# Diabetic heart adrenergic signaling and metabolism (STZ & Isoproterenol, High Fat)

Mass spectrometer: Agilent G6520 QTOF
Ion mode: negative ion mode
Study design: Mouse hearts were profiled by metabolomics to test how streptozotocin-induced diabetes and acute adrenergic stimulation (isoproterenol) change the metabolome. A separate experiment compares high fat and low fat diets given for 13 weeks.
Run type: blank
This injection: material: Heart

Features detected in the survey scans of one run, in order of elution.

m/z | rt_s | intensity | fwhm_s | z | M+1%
161.036 | 346 | 2.1e3 | 10 | - | -
717.424 | 346 | 1.6e3 | 22 | - | -
154.039 | 347 | 1.8e3 | 25 | - | -
239.060 | 347 | 1.5e3 | 15 | - | -
176.030 | 349 | 1.8e3 | 15 | - | -
203.058 | 349 | 1.6e3 | 14 | - | -
256.838 | 350 | 4.1e3 | 34 | - | -
134.053 | 350 | 4.1e3 | 12 | - | -
814.491 | 350 | 1.9e3 | 41 | - | -
197.021 | 350 | 1.5e3 | 11 | - | -
200.878 | 351 | 3.3e3 | 39 | - | -
128.026 | 352 | 3.1e3 | 72 | - | -
214.133 | 352 | 2.1e3 | 11 | - | -
317.955 | 352 | 1.4e3 | 17 | - | -
258.835 | 353 | 3.7e3 | 37 | - | -
422.754 | 353 | 2.2e3 | 33 | - | -
238.873 | 354 | 5.0e3 | 33 | - | -
362.800 | 354 | 3.4e3 | 30 | - | -
240.870 | 354 | 3.1e3 | 33 | - | -
462.745 | 354 | 2.3e3 | 30 | - | -
285.082 | 354 | 2.1e3 | 15 | - | -
965.968 | 354 | 1.7e3 | 87 | - | -
520.711 | 354 | 1.6e3 | 11 | - | -
364.797 | 355 | 2.9e3 | 29 | - | -
693.423 | 355 | 2.9e3 | 31 | - | -
162.950 | 355 | 2.4e3 | 21 | - | -
242.055 | 355 | 2.2e3 | 11 | - | -
423.915 | 355 | 1.6e3 | 15 | - | -
344.834 | 356 | 4.9e3 | 24 | - | -
248.883 | 356 | 4.3e3 | 29 | - | -
365.957 | 356 | 2.7e3 | 20 | - | -
452.794 | 356 | 2.7e3 | 32 | - | -
838.533 | 356 | 1.7e3 | 4 | - | -
152.929 | 356 | 1.6e3 | 23 | - | -
163.032 | 356 | 1.6e3 | 22 | - | -
268.912 | 356 | 1.5e3 | 17 | - | -
180.917 | 357 | 5.7e3 | 35 | - | -
198.882 | 357 | 5.0e3 | 37 | - | -
334.881 | 357 | 4.7e3 | 20 | - | -
404.789 | 357 | 3.0e3 | 29 | - | -
288.875 | 357 | 2.6e3 | 25 | - | -
233.986 | 357 | 2.1e3 | 24 | - | -
405.938 | 357 | 2.0e3 | 18 | - | -
182.913 | 357 | 1.9e3 | 35 | - | -
394.836 | 357 | 1.8e3 | 24 | - | -
251.952 | 357 | 1.6e3 | 35 | - | -
755.419 | 357 | 1.6e3 | 13 | - | -
410.804 | 358 | 5.3e3 | 27 | - | -
346.832 | 358 | 3.0e3 | 23 | - | -
196.049 | 358 | 2.9e3 | 30 | - | -
402.791 | 358 | 2.8e3 | 27 | - | -
240.011 | 358 | 1.6e3 | 15 | - | -
981.529 | 358 | 1.5e3 | 14 | - | -
471.916 | 358 | 1.5e3 | 12 | - | -
480.712 | 358 | 1.5e3 | 21 | - | -
392.839 | 359 | 5.6e3 | 23 | - | -
458.808 | 359 | 5.2e3 | 29 | - | -
450.796 | 359 | 4.1e3 | 27 | - | -
354.844 | 359 | 2.8e3 | 29 | - | -
440.842 | 359 | 2.7e3 | 27 | - | -
172.005 | 359 | 2.4e3 | 38 | - | -
460.787 | 359 | 2.4e3 | 6 | - | -
210.025 | 359 | 2.0e3 | 34 | - | -
298.827 | 359 | 1.9e3 | 35 | - | -
145.054 | 359 | 1.5e3 | 13 | - | -
468.761 | 360 | 3.3e3 | 31 | - | -
753.439 | 360 | 3.2e3 | 60 | - | -
506.813 | 360 | 3.1e3 | 48 | - | -
612.772 | 360 | 2.8e3 | 26 | - | -
576.716 | 360 | 2.8e3 | 11 | - | -
528.715 | 360 | 2.7e3 | 29 | - | -
546.807 | 360 | 2.2e3 | 37 | - | -
416.884 | 360 | 1.7e3 | 14 | - | -
776.689 | 360 | 1.5e3 | 18 | - | -
400.851 | 361 | 6.1e3 | 37 | - | -
262.057 | 361 | 5.0e3 | 80 | - | -
181.058 | 361 | 4.7e3 | 32 | - | -
306.840 | 361 | 4.4e3 | 32 | - | -
412.801 | 361 | 3.6e3 | 29 | - | -
564.771 | 361 | 3.5e3 | 36 | - | -
470.758 | 361 | 3.4e3 | 33 | - | -
238.014 | 361 | 3.2e3 | 30 | - | -
259.996 | 361 | 3.1e3 | 26 | - | -
307.999 | 361 | 2.8e3 | 17 | - | -
614.718 | 361 | 2.7e3 | 18 | - | -
775.421 | 361 | 2.3e3 | 43 | - | -
834.649 | 361 | 1.8e3 | 24 | - | -
304.843 | 362 | 6.5e3 | 34 | - | -
556.758 | 362 | 3.4e3 | 30 | - | -
510.751 | 362 | 2.8e3 | 27 | - | -
568.707 | 362 | 2.1e3 | 27 | - | -
566.736 | 362 | 1.8e3 | 14 | - | -
420.756 | 362 | 1.8e3 | 30 | - | -
242.051 | 362 | 1.7e3 | 7 | - | -
824.691 | 362 | 1.6e3 | 13 | - | -
500.799 | 362 | 1.4e3 | 25 | - | -
263.090 | 363 | 6.3e3 | 15 | - | -
498.801 | 363 | 3.1e3 | 30 | - | -
574.725 | 363 | 3.0e3 | 30 | - | -
622.728 | 363 | 3.0e3 | 27 | - | -
